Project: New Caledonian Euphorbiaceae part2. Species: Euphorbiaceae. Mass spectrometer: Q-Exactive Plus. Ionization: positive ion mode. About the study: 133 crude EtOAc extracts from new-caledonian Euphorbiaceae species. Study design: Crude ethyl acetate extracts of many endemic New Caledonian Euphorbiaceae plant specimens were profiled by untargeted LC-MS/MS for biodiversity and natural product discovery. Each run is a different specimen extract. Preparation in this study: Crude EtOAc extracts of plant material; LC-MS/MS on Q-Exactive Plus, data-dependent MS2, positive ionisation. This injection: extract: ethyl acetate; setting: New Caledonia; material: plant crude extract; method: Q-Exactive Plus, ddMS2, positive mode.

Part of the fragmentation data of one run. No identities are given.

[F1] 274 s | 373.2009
strong (>30%): 151.0752
medium (5-30%): 152.0821 177.0907 294.9553
weak (<5%): 121.0648 137.0602 165.0915 340.1683

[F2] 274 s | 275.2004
strong (>30%): 81.0703 91.0546 93.0702 105.0701 119.0857 133.1012 147.1169 275.2000
medium (5-30%): 55.0549 65.9374 67.0549 69.0704 79.0549 83.0861 95.0859 107.0859 109.1016 117.0700 120.0890 121.1013 131.0855 135.0807 135.1168 145.1010 149.0960 157.1014 159.1166 161.1322 163.1113 173.1326 183.1171 243.1357 257.1898
weak (<5%): 97.1015 109.0647 134.1047

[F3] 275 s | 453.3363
strong (>30%): 81.0704 95.0858 105.0702 107.0858 109.1013 119.0856 121.1017 133.1013 135.1167 145.1005 147.1167 159.1167 161.1322 175.1483 187.1481 189.1635 201.1637 213.1630 215.1790
medium (5-30%): 83.0858 91.0542 93.0703 123.1169 125.0961 131.0854 149.1328 163.1479 173.1324 177.1641 191.1796 199.1480 203.1788 205.1581 219.1743 261.1845 407.3333

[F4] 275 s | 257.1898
strong (>30%): 121.1012 199.1479 257.1892
medium (5-30%): 57.0705 67.0548 71.0861 93.0702 95.0856 101.9502 105.0703 107.0859 109.1017 119.0856 131.0853 133.0648 133.1012 135.0803 143.0856 145.1010 149.0959 157.1010 159.1168 169.1015 171.1166 173.1320 183.1166 197.1321 197.9740 201.1268 206.9166 213.1633 215.1787 234.9125 234.9512 234.9877 239.1792

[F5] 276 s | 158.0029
strong (>30%): 106.9921 125.0025
medium (5-30%): 55.9351 74.9380 78.9975 97.0079 115.9642 117.9596 128.9507 135.9453 146.9611
weak (<5%): 76.9334 88.9688 90.9481 102.0916 107.9506 133.9745 153.9556

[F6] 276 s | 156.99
strong (>30%): 106.9921 115.9642 125.0025
medium (5-30%): 74.9380 78.9975 92.9484 97.0079 133.9745

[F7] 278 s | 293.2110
strong (>30%): 67.0548 69.0704 79.0546 81.0704 93.0701 95.0858 105.0701 107.0858 109.0653 109.1015 119.0854 121.1009 131.0855 133.1012 275.1995
medium (5-30%): 55.0549 57.0342 65.0573 71.0498 83.0859 91.0547 95.0494 97.0650 111.0805 123.0806 123.1169 137.0963 145.1005 147.1166 149.0962 151.1115 159.1166 163.1119 173.1327 219.1742 293.2101

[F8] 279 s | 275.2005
strong (>30%): 67.0548 81.0703 91.0545 93.0703 105.0701 107.0858 119.0856 133.1011 147.1167 159.1166 275.2002
medium (5-30%): 55.0549 57.0340 69.0704 79.0547 83.0859 95.0858 106.0733 109.0650 109.1015 117.0700 120.0888 121.1012 131.0854 134.1044 135.0804 135.1167 145.1010 148.1201 149.0963 157.1011 161.1322 163.1114 173.1326 235.1687 257.1894

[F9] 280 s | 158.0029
strong (>30%): 106.9922 125.0026
medium (5-30%): 55.9351 74.9380 76.9335 78.9975 97.0079 115.9642 117.9596 128.9507 135.9453 146.9612
weak (<5%): 72.9377 88.9688 90.9481 102.0916 107.9506 133.9746 153.9557

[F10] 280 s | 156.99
strong (>30%): 106.9922 115.9642 125.0026
medium (5-30%): 74.9380 78.9975 92.9484 97.0079 133.9746

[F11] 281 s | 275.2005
strong (>30%): 81.0704 91.0546 93.0701 105.0701 107.0857 119.0856 131.0857 133.1011 147.1167 173.1320 275.2002
medium (5-30%): 55.0549 67.0548 69.0706 71.0497 79.0546 83.0861 95.0859 97.1012 109.1012 111.0806 117.0700 121.1011 134.1045 135.0803 135.1164 137.0958 145.1009 149.0959 157.1008 159.1168 161.1324 171.1164 175.1116 183.1172 257.1898

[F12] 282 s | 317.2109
strong (>30%): 107.0857 121.1012 135.0804
medium (5-30%): 69.0341 69.0704 81.0701 93.0702 95.0858 105.0701 107.0493 109.0649 109.1014 119.0855 123.0805 131.0855 133.1011 135.1166 137.0959 145.1009 147.0801 149.0959 149.1323 159.1166 161.0961 163.1113 173.1323 175.1117 177.1268 187.1113 197.1327 201.1270 257.1899 271.2058 281.1894 299.1993 317.2095

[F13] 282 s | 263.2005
strong (>30%): 81.0703 93.0702 107.0857 109.1014 121.1013 135.1168 149.1324
medium (5-30%): 55.0549 60.0449 67.0548 69.0705 79.0546 83.0860 85.0652 95.0858 97.1015 101.0598 105.0701 119.0857 123.1168 133.1013 147.1166 150.1356 163.1476 174.9007 181.1221 192.9119 202.8964 203.1783 207.1377 220.9059 227.1786 263.2008
weak (<5%): 167.1068 189.1278 205.1948

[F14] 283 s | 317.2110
strong (>30%): 107.0857 121.1012 135.0804
medium (5-30%): 69.0705 79.0547 81.0704 83.0860 93.0703 95.0858 105.0702 107.0494 108.0888 109.1013 119.0856 123.0805 131.0853 133.1011 135.1166 136.0837 137.0961 145.1011 147.1171 149.0961 149.1322 157.1005 159.1167 161.0961 163.1115 173.1325 175.1117 177.1271 187.1116 201.1272 227.1430 257.1895 299.2007

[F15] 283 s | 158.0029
strong (>30%): 106.9922 125.0026
medium (5-30%): 55.9351 74.9380 76.9335 78.9975 97.0079 115.9642 117.9596 128.9507 135.9453 146.9612
weak (<5%): 90.9481 102.0916 107.9505 133.9745 153.9557

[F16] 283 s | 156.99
strong (>30%): 106.9921 115.9642 125.0025
medium (5-30%): 74.9380 78.9975 92.9484 97.0079 133.9746

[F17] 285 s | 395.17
strong (>30%): 98.0967 311.1169
medium (5-30%): 182.1537
weak (<5%): 99.1001 312.1190

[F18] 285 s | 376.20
strong (>30%): 211.0785 358.1958 359.1989 376.2018
medium (5-30%): 57.0706 155.0160 212.0821 319.1361 320.1400 343.1727 344.1749 360.1952
weak (<5%): 127.0213 302.1333

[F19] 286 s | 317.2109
strong (>30%): 107.0857 121.1012 135.0802 317.2089
medium (5-30%): 60.0449 81.0703 93.0701 95.0858 105.0699 109.0649 109.1015 119.0855 123.0806 131.0852 133.1009 135.1166 137.0962 143.0857 145.1008 149.0959 149.1317 159.1165 161.0959 163.1109 171.1172 173.1319 175.1115 177.1279 183.1149 187.1110 197.1321 201.1272 253.1940 281.1896 295.0860 299.1988

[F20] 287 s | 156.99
strong (>30%): 106.9921 115.9642 125.0025
medium (5-30%): 74.9380 78.9974 92.9484 97.0079 133.9745

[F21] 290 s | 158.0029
strong (>30%): 106.9922 125.0026
medium (5-30%): 55.9351 74.9380 76.9335 78.9975 97.0079 115.9642 117.9596 128.9508 135.9453
weak (<5%): 88.9688 90.9480 102.0916 133.9746 146.9612

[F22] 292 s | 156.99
strong (>30%): 106.9922 115.9642 125.0026
medium (5-30%): 74.9381 78.9975 92.9485 97.0080 133.9746

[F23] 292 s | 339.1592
strong (>30%): 133.0648 135.0441 151.0753 177.0909
medium (5-30%): 121.0649 131.0492 136.0502 145.0648 146.0726 147.0804 149.0596 150.0676 161.0596 163.0754 165.0911 178.0944 189.0909 191.1066 203.1066 324.1355
weak (<5%): 105.0704 107.0492 134.0682 152.0785 162.0670 171.0802 176.0829 201.0909 202.0980 278.1314

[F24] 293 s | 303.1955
strong (>30%): 69.0704 81.0703 93.0702 95.0857 105.0699 107.0856 109.1013 119.0857 121.1015 133.1010 135.0806 145.1010 147.0804 159.1167 161.1327 163.1115 171.1172 173.1324 175.1114 187.1116 189.1273 215.1785 243.1743 257.1897 259.2052 285.1846
medium (5-30%): 121.0647 135.1167 147.1170 157.1010 161.0962 173.0961 185.1325 199.1482 201.1272 229.1951

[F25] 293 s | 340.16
strong (>30%): 133.0647 135.0440 151.0752 177.0908
medium (5-30%): 121.0648 131.0491 134.0679 136.0465 145.0649 146.0727 147.0805 152.0786 161.0596 163.0750 165.0911 178.0941 201.0909 203.1064 324.1351
weak (<5%): 105.0701 117.0705 149.0595 150.0678 176.0826 187.0748 189.0912 191.1065 278.1286 325.1396

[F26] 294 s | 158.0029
strong (>30%): 97.0079 106.9922 125.0026
medium (5-30%): 55.9351 74.9381 76.9335 78.9975 115.9642 117.9596 128.9508 135.9453 146.9612
weak (<5%): 90.9480 92.9484 102.0917 107.9506 133.9746 135.9697

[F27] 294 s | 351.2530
strong (>30%): 67.0548 79.0546 81.0703 91.0548 93.0702 95.0857 105.0700 107.0858 119.0857 121.1010 131.0856 133.1011 135.1166 145.1012 147.1167 149.1326 159.1166 161.1324 259.2053
medium (5-30%): 55.0548 57.0342 69.0704 83.0858 109.1015 117.0700 129.0697 143.0860 157.1008 163.1481 171.1168 173.1322 175.1481 185.1326 199.1478 241.1951 260.2089

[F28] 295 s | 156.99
strong (>30%): 106.9922 115.9642 125.0025
medium (5-30%): 74.9380 78.9975 92.9484 97.0079 133.9746

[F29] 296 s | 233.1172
strong (>30%): 172.0882 188.0830 203.1064 215.1065 233.1169
medium (5-30%): 69.0703 93.0701 95.0858 133.1013 145.1010 151.0750 159.0801 171.0803 173.0595 173.0952 174.0674 174.1036 175.1097 177.0912 184.0884 187.1480 189.0889 190.0982 200.0833 202.0988 204.1100 205.1221 216.1105
weak (<5%): 105.0700 107.0856 131.0856 158.0726 173.1325 185.0594 185.0921 215.1422

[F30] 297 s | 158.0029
strong (>30%): 106.9922 125.0025
medium (5-30%): 55.9351 74.9380 76.9335 78.9975 97.0079 115.9642 117.9596 128.9507 135.9453 146.9612
weak (<5%): 88.9688 90.9480 92.9484 102.0917 107.9506 133.9746 135.9697

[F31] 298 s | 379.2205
strong (>30%): 347.1937 379.2200
medium (5-30%): 349.2091
weak (<5%): 65.9381 65.9412 165.9842 166.0839 347.2339 348.1956 350.2141 365.2033

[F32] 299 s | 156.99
strong (>30%): 106.9921 115.9642 125.0025
medium (5-30%): 74.9380 78.9974 92.9484 97.0079 133.9745
weak (<5%): 102.0916

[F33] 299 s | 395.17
strong (>30%): 98.0967 197.2011 311.1169
medium (5-30%): 182.1537 377.3523
weak (<5%): 312.1190

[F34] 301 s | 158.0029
strong (>30%): 106.9922 115.9642 125.0025
medium (5-30%): 55.9351 74.9380 76.9334 78.9975 97.0079 102.0916 117.9596 128.9507 135.9452
weak (<5%): 92.9484 133.9745 135.9698 146.9611

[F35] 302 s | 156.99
strong (>30%): 106.9922 115.9642 125.0025
medium (5-30%): 74.9380 78.9975 92.9484 97.0079 133.9746

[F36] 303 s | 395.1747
strong (>30%): 98.0967 311.1167
medium (5-30%): 182.1538 312.1203
weak (<5%): 99.0999 197.2014 395.1731

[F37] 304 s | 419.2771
strong (>30%): 387.2505 419.2759
medium (5-30%): 65.9373 65.9405 267.1562 369.2397 388.2546
weak (<5%): 65.9305 88.9854 134.9701 151.8667 249.1460 277.1626

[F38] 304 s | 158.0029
strong (>30%): 106.9922 115.9642 125.0026
medium (5-30%): 55.9351 74.9380 76.9335 78.9975 97.0079 117.9596 128.9508 135.9453
weak (<5%): 90.9480 102.0916 133.9745 135.9698 146.9612

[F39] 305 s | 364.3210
strong (>30%): 91.0546 256.2631
medium (5-30%): 88.0762 242.2474 257.2667 272.2580 364.3203
weak (<5%): 57.0706 92.0580 102.0915 118.0864 254.2476 273.2598

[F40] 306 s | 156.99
strong (>30%): 106.9922 115.9642 125.0025
medium (5-30%): 74.9380 78.9975 92.9484 97.0079 133.9746
